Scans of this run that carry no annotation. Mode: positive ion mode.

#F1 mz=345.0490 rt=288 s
194.0758:4
214.0671:4
233.1223:6
245.1234:7
250.1410:5
257.1452:15
279.1301:11
281.1437:4
286.1021:5
297.0498:5
299.0441:100
299.1574:5
300.0471:17
300.1211:4
301.0600:11
302.0611:4
303.1520:19
307.0515:5
309.0821:7
317.0551:36
318.0580:4
319.0573:6
325.0800:5
325.2885:4
326.2911:6
327.0948:21
328.1136:7
330.0948:6
330.1353:3
332.1359:4
342.1507:4
342.1787:5
343.0907:4
343.1260:4
343.1823:3
345.0509:21

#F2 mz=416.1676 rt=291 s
127.0314:13
178.0104:16
222.1056:14
224.0650:13
234.0703:16
244.0936:14
244.1289:14
245.1221:24
251.0972:16
254.1003:14
254.1362:22
255.1449:15
258.0968:16
260.0920:13
262.1389:19
267.0947:14
280.0949:15
281.0446:13
283.1001:13
284.1070:17
284.1296:16
290.1341:100
291.1392:14
296.0914:16
299.0450:36
316.1548:16
331.1241:13
335.0226:33
336.1082:13
337.0216:26
352.1649:13
354.1300:14
380.1109:26
399.1007:13
400.1383:14
413.1575:18

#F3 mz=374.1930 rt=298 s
121.0588:8
138.1210:25
140.9685:9
147.0376:13
148.0697:8
168.9625:16
170.0753:20
173.0538:22
174.0499:8
178.0801:11
180.0943:11
188.0651:6
195.9875:6
197.0289:11
204.0613:7
212.9537:100
213.9574:10
218.0806:8
219.0600:84
226.0343:7
241.0937:16
242.1105:7
243.0582:9
246.1054:8
246.1434:10
248.0865:7
256.0098:7
265.1519:9
266.0659:9
269.0179:8
269.0527:8
270.0258:17
272.1215:10
297.1094:12
309.1402:27
332.1483:14

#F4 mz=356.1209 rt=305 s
183.1799:18
192.0961:24
209.0651:20
211.1750:40
212.1770:7
227.0775:6
239.1711:23
241.2297:6
294.0723:8
309.0836:29
310.0872:11
310.1606:8
311.3093:67
312.3114:23
313.1725:11
313.3094:8
315.1877:9
321.0835:17
322.0865:7
325.0780:9
327.0945:100
328.0963:10
329.3201:37
330.3227:16
331.3183:6
334.2084:16
335.2126:7
339.0930:15
341.0728:8
342.0927:6
352.2197:9
352.3359:20
353.2235:7
353.3392:12
354.1514:16
356.1211:46

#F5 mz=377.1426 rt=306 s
120.0733:47
138.1204:100
150.0464:26
173.0531:53
186.0835:41
188.0677:22
191.0650:58
201.0501:44
218.0746:26
219.0597:80
222.0691:29
227.1697:30
228.0620:24
229.0914:58
231.0593:23
238.1197:23
244.0928:24
251.1346:25
253.1504:23
256.0895:22
257.0951:50
265.0932:26
268.0935:24
272.0860:33
275.0966:46
278.0985:39
284.0872:23
284.1240:68
300.0946:59
302.1189:22
315.1301:30
328.1482:23
358.2062:21
360.1163:22
374.1585:48
375.2029:22

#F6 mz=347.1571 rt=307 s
202.0811:7
242.0400:4
248.0868:9
260.0888:4
270.0730:6
271.0579:13
272.0576:4
286.1041:6
287.0738:8
301.1500:3
304.1125:3
309.0836:13
311.3085:23
326.0982:3
327.0942:33
328.0975:8
329.3196:14
330.0936:100
331.0974:20
332.1036:4
334.2094:8
344.1098:7
344.1505:4
345.1071:7
345.1390:3
347.1574:12

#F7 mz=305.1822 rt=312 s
118.0611:3
120.0742:11
129.0630:3
146.0901:100
147.0933:11
164.1015:6
167.0538:4
168.0735:9
174.0848:3
176.0658:4
186.0873:4
190.0810:3
192.0961:68
193.1000:12
198.0843:3
212.1006:3
214.0808:6
216.0977:9
259.1413:3
302.1359:14

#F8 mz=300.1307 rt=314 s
129.0634:13
130.0580:5
138.0478:5
142.0804:4
144.0748:23
146.0913:6
156.0744:100
157.0807:29
158.0888:9
159.0923:4
167.0547:45
168.0740:51
169.0779:6
182.0896:5
185.1004:5
192.0959:11
194.0927:4
195.0477:6
196.0701:28
200.0649:4
204.1326:4
210.0857:6
211.0801:10
212.1014:4
213.0605:11
213.0961:10
223.0814:29
224.0898:4
225.0871:4
228.1310:4
240.0974:7
249.0988:5
254.0866:5
258.1056:4
267.1074:11
287.1031:4

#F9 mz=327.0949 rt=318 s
136.0682:24
156.0735:21
162.0850:24
167.0555:20
168.0738:35
169.0691:64
180.0959:24
181.0702:74
182.0735:27
183.0863:28
184.0697:44
190.0799:30
195.0500:23
196.1635:21
197.1675:30
199.0812:23
202.0809:20
204.0970:20
209.0676:25
210.0695:30
215.0770:39
219.0842:22
221.0649:29
222.0745:27
227.0761:23
229.0893:21
247.0813:100
248.0855:65
249.0623:30
265.0928:82
266.0963:27
279.0759:33
281.0883:56
283.1045:20
293.0875:86
294.0929:24

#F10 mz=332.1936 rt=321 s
120.0381:31
132.0736:55
146.0891:35
148.0321:56
148.1063:21
174.0877:24
188.0637:26
194.0903:21
195.0488:26
195.1074:35
195.1422:28
197.0777:23
201.0976:20
211.1181:41
212.0675:34
213.0730:25
215.0747:27
216.0809:21
221.0648:21
222.0715:33
223.0811:25
223.1408:43
229.0894:21
239.1135:99
244.0909:55
247.0824:24
251.0760:59
256.0901:22
259.1049:32
265.0929:100
266.0942:25
267.1098:34
274.1294:22
283.1028:33
285.0868:28
293.0897:44

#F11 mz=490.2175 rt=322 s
120.0745:5
174.1216:4
219.1440:22
243.0830:12
247.1396:100
248.1426:14
281.1454:6

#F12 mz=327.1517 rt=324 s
125.0411:4
126.0484:5
140.0642:43
141.0684:4
150.0486:4
152.0651:5
166.0449:4
168.0596:100
169.0627:10
170.0745:7
178.0432:4
194.1120:6
196.0552:4
221.0638:4
225.1550:4
251.0762:3
265.0934:15
279.0722:4
281.1476:5
293.0877:6
327.1495:6

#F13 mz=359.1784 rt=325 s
118.0807:8
128.0287:9
140.0995:5
154.0798:9
168.0957:61
178.0803:5
182.0749:13
196.0915:100
197.0964:10
201.0658:5
202.0809:83
203.0760:12
214.1021:31
215.1064:6
221.0665:7
233.0954:5
236.1230:6
249.0608:7
250.0699:9
251.0770:11
254.0758:5
258.1060:6
260.8954:6
263.0768:8
265.0579:7
276.0484:5
277.0563:14
278.0628:5
279.0713:12
280.0779:6
281.0909:9
295.1058:5
299.1003:5
307.0684:18
310.1490:6
356.1684:5

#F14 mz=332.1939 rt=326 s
130.0581:12
161.0511:13
167.0540:10
174.0506:18
178.0783:11
188.0656:25
191.1124:12
195.0494:22
195.1434:19
198.0848:16
199.0815:22
206.0798:11
211.0452:22
213.0948:13
214.0786:10
219.0856:30
221.0647:12
223.0457:16
223.0809:12
237.0982:16
240.0962:12
241.0922:12
244.0936:13
247.0810:24
249.0622:29
251.0774:45
256.0994:12
265.0928:100
266.0979:21
270.1102:11
283.1021:23
286.1035:11
288.1191:21
293.0882:51
294.0913:17
316.1403:13

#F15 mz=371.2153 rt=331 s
155.1132:4
162.0851:5
166.1178:3
174.0501:4
182.1483:5
188.0632:3
194.1117:38
195.1156:6
199.1741:3
211.1166:4
212.1228:37
213.1261:4
214.1030:4
215.0669:4
221.1011:6
222.1053:5
223.0813:4
226.0568:5
227.1705:32
228.1751:7
232.1279:12
242.0758:4
250.1392:100
259.1369:6
279.1443:4
305.1465:8
323.0634:7
325.2086:5
335.1920:11
357.1233:5

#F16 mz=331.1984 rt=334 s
120.0744:5
146.0905:4
181.0443:6
188.1377:68
189.1407:15
199.0562:4
234.1440:100
235.1469:13
247.0821:3
249.0350:36
250.0384:6
251.0761:6
265.0932:14
266.0966:4
267.0459:3
283.1038:4
293.0875:7

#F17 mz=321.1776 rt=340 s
131.0423:11
146.0531:16
149.0523:9
162.0502:21
162.0847:23
178.0792:18
180.9378:70
181.9379:10
182.0893:21
192.0597:14
196.9333:44
198.9487:100
199.9477:11
200.0642:10
207.0695:13
209.0872:10
209.1226:21
214.0995:10
214.9440:18
216.9597:28
219.0496:9
221.0658:14
228.0968:17
231.1157:11
247.0450:23
247.1077:9
249.0599:13
250.0691:29
260.1235:9
261.0952:9
265.0559:28
274.1407:11
277.1696:11
279.0728:10
290.1604:12
291.1674:9

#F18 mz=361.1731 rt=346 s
136.0682:28
144.0738:20
150.0843:14
152.1014:28
186.0829:18
197.0523:15
198.0864:15
198.1063:27
200.0649:24
200.1008:20
202.0806:23
214.0797:26
214.1170:14
216.0615:16
216.0968:19
217.1285:21
218.1112:23
222.1068:14
223.0831:17
226.1171:13
228.0977:100
232.0567:17
232.0936:15
237.0591:16
238.1378:15
240.0957:15
242.0769:16
247.0813:17
249.0628:14
249.0962:16
267.1089:19
272.0684:27
273.1577:14
315.0754:98
316.0765:19
333.0839:33

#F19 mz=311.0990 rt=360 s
126.0853:12
130.0588:17
133.0943:17
152.0638:43
152.1000:27
164.1003:17
166.0802:68
168.0430:12
180.0760:17
180.0969:12
181.0434:13
182.0898:16
185.0744:12
188.0644:15
188.1005:13
189.0597:14
194.0893:15
194.1123:64
195.0876:52
206.0776:25
207.0861:27
219.0870:36
220.0913:12
221.1018:23
235.0818:64
247.0815:73
248.0856:63
251.0766:16
252.0825:18
253.0901:17
262.0939:24
263.0779:32
268.0583:12
293.0877:13
295.1046:28
309.1559:100

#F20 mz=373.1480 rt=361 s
196.0916:3
197.0528:12
198.0605:100
199.0638:13
210.0861:3
214.0557:92
215.0589:12
226.0557:3
232.0667:19
241.0672:12
242.0513:24
243.0570:5
260.0623:9
309.1314:10
310.1371:4
312.0818:8
327.1421:13
328.1453:3
355.1371:58
356.1402:13

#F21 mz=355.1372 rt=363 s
120.0749:11
138.0486:12
154.0803:12
160.0439:100
161.0486:14
162.0851:13
178.0544:34
188.0394:63
195.0484:14
196.0910:17
200.1002:11
206.0493:30
210.0859:23
210.1082:14
211.0447:13
214.0562:36
214.0807:15
215.1126:11
221.1027:15
222.1233:11
225.0759:11
237.0963:17
239.1127:12
242.1129:12
244.0913:14
247.1015:12
249.1556:12
250.1163:13
265.1310:22
289.1044:48
307.0688:16
307.1140:49
308.1168:25
313.1266:14
326.1838:12
352.1702:12

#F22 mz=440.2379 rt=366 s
129.0954:3
136.0690:6
168.0594:30
169.0606:4
196.0549:4
213.0814:13
221.0867:15
230.1112:4
235.1396:15
236.1423:4
244.0927:5
251.1358:4
263.1347:8
281.1453:100
282.1495:15
295.1400:3
298.1021:6
307.0665:5
309.0829:5
309.1411:4
320.1573:7
321.1591:5

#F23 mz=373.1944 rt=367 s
156.0593:16
162.0852:45
171.0741:18
172.0708:18
190.1165:17
196.0913:9
198.0605:91
199.0646:16
200.0647:9
201.0491:14
212.1221:100
213.1263:9
214.0559:80
214.1011:10
215.0585:14
215.1133:21
216.0964:10
226.0798:19
228.0968:54
232.0661:18
242.0508:19
242.1499:10
244.0926:18
250.1389:13
256.0928:10
256.1279:11
270.1454:14
272.0883:11
274.1023:19
312.0840:9
323.0620:14
325.1514:16
327.1417:22
330.1661:37
355.1370:61
356.1404:12

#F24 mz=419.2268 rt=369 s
132.0745:18
136.0696:59
157.0903:56
171.1436:22
183.1438:12
188.0391:13
190.1182:24
199.1388:14
221.0873:98
232.1280:15
235.1398:100
236.1411:20
246.0739:18
247.1378:14
255.1079:13
258.0719:14
258.1073:15
259.1768:19
260.1292:14
261.1191:15
263.0793:25
263.1349:79
264.0832:13
273.1308:19
275.1395:15
276.0475:13
278.1381:17
288.0829:13
288.1292:13
291.0722:31
292.1974:29
293.2013:14
294.1337:14
303.1697:17
307.1202:17
359.0981:36

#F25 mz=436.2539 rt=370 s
166.0791:24
168.0601:52
171.1426:17
174.0856:26
194.1118:34
212.0464:19
216.0970:26
220.1265:20
221.0853:67
225.0942:17
226.0815:19
228.0982:47
235.1393:76
242.0770:18
244.0898:25
247.0813:20
252.1165:20
256.1275:20
257.1231:17
263.1347:52
264.0837:21
264.1205:18
273.1166:18
276.0961:18
280.1116:24
280.1496:19
281.1468:64
292.1546:23
299.0762:17
304.1302:22
306.1065:17
307.0674:22
309.1405:25
320.1566:37
350.1383:100
363.0023:30

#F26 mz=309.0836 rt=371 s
205.0704:4
206.0784:18
207.0849:7
234.0738:4
235.0815:8
263.0774:100
264.0807:17

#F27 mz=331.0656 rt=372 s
120.0759:7
144.0753:7
162.0853:9
165.0644:10
170.1111:11
172.0697:7
174.0849:7
182.0903:100
183.0753:33
183.0950:18
184.0779:10
188.0639:12
188.1375:54
189.1414:10
194.0885:8
197.0644:7
210.0873:22
212.1032:15
221.0660:16
222.0680:15
228.0963:39
234.1436:72
235.0835:7
238.0693:20
238.1190:8
239.0731:7
246.0960:19
247.1047:7
251.0763:9
259.1051:11
263.0763:10
265.0923:9
269.1250:16
293.0875:10
302.1618:53
303.1663:8

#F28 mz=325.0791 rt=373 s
180.0751:5
183.0745:20
184.0775:5
194.1101:5
197.0661:5
205.0714:16
206.0787:28
207.0832:8
210.0850:5
211.0460:5
217.0694:6
220.0589:9
221.0659:26
222.0724:8
222.1078:4
223.0799:6
233.0659:10
234.0737:6
235.0815:21
236.0656:5
237.0607:10
238.0690:8
248.0538:14
249.0612:8
250.0675:6
251.0758:16
261.0626:12
262.0685:5
263.0769:100
264.0807:12
276.0492:9
277.0571:53
278.0595:12
279.0740:17
307.0674:28
308.0697:5

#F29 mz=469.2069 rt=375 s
194.1117:6
210.0703:13
243.0829:44
244.0877:8
314.1359:3
323.1570:15
324.1604:4
328.1512:6
378.1508:100
379.1537:16
380.1558:3

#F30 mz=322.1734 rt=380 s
162.0845:5
178.1156:7
180.0742:4
193.0432:6
198.0748:4
205.0703:9
206.0776:15
207.0855:4
211.0813:3
221.0648:8
225.0980:4
233.0658:4
234.0722:3
235.0810:6
236.1235:3
239.0758:3
250.0689:11
252.0608:4
253.0924:8
261.0605:5
263.0768:35
276.1668:6
277.0569:8
277.1254:8
278.0630:4
281.0883:100
307.0676:11
309.0830:52

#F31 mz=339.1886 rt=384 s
138.0477:3
140.0636:3
142.0587:3
180.0957:12
184.0700:3
184.1276:6
194.1119:100
195.1154:13
196.1277:6
198.1220:19
208.0006:7
210.1805:3
221.0655:5
237.1914:5
249.0628:4
265.1869:3
277.0580:3

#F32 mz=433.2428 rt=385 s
136.0686:54
137.0722:7
137.1007:6
171.1072:31
171.1428:35
189.0491:16
190.1158:8
194.1118:7
199.1378:22
203.0267:7
207.1074:98
208.1095:10
212.1003:6
221.1233:20
225.1536:6
235.1033:100
235.1391:93
236.1054:9
236.1423:17
240.1302:8
247.1756:10
249.1212:6
261.1564:13
263.0766:24
263.1346:61
264.1388:7
265.1863:8
273.1307:12
278.1351:7
281.0872:8
289.1517:10
290.1335:7
291.0718:13
293.0790:17
293.1811:8
321.0725:9

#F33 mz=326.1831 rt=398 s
130.0585:13
142.0586:30
143.0641:5
156.0744:3
182.0904:3
198.1220:100
199.1254:18
210.0859:4
270.1198:4

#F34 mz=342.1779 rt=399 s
130.0586:18
142.0585:24
143.0651:6
170.0538:17
182.0538:10
198.1221:100
199.1254:16
238.1190:4
286.1147:8

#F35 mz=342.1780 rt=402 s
130.0581:22
142.0585:18
143.0654:4
170.0545:11
182.0536:8
186.0851:4
188.0662:4
196.0693:4
198.1221:100
199.1250:13
223.0807:4
238.1175:5
281.1245:3
286.1132:8
339.1908:3

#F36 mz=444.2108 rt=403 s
200.1016:3
228.0969:100
229.1000:14
299.1723:3
322.1400:5
327.1667:23
328.1695:5
351.2248:9

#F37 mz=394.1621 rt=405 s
149.0166:37
156.0743:22
185.0540:42
194.1110:23
200.1017:17
203.1027:16
211.1744:17
223.0809:19
228.0958:19
233.1243:34
236.1225:15
238.1395:27
246.1223:29
249.0598:20
249.1192:21
250.1211:15
253.0921:19
254.0957:15
254.1490:18
258.1227:41
262.1187:25
263.0734:16
267.0712:30
274.1194:100
275.1233:26
286.1192:87
287.1196:17
288.1343:29
300.1568:32
304.1277:41
305.1330:19
320.1604:45
330.1473:28
334.1411:17
337.2094:15
348.1567:71

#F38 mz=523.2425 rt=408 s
156.0741:9
171.1415:7
198.0854:10
210.0870:8
223.0803:7
224.1385:11
226.1552:13
236.1372:19
254.1492:100
255.1535:13
258.1073:8
276.1337:7
278.1515:11
282.1449:16
290.1129:11
304.1312:20
314.1721:46
315.1755:10
328.1513:26
330.1670:11
331.0788:9
346.1396:8
364.1519:10
417.2148:19
421.2108:13
433.2095:13
435.1879:7
435.2275:12
436.2309:7
445.2143:13
459.2248:8
463.2211:41
475.2184:7
477.2403:10
487.2237:12
523.2405:7

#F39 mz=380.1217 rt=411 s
136.1081:7
146.0532:6
156.0605:8
164.1007:6
172.0694:7
179.0874:11
183.0617:7
184.0683:8
188.0641:6
190.0804:20
192.0952:13
202.0809:9
206.0777:6
209.0659:6
214.0800:8
216.0957:19
218.1148:9
219.1070:6
220.0919:19
220.1281:11
222.0623:11
224.1220:10
225.0966:6
234.1072:9
263.0778:100
264.0810:15
281.0886:11
294.1455:8
299.9707:23
301.9680:7
309.0856:7
319.1607:6
363.1904:13
364.1892:8
367.1263:14
376.1976:6

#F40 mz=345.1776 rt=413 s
142.0574:3
152.0993:5
158.0894:11
170.1107:5
184.0702:5
186.0854:100
187.0883:15
188.0997:10
198.1215:7
204.1333:4
240.2250:3
247.1062:9
248.1110:5
260.1143:7
288.1075:7
302.1619:28
303.1627:5
304.1770:9

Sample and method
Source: Aspergillus terreus
MS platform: impact II
Study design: Aspergillus terreus NIH2624 was cultured in different media (AF6, YPD, EG:JM) to profile its metabolites. The design compares metabolite profiles across growth media.
Extract: ethyl acetate
Strain: NIH2624
Method: impact II
Medium: YPD
Study: Aspergillus terreus NIH2624 in different media
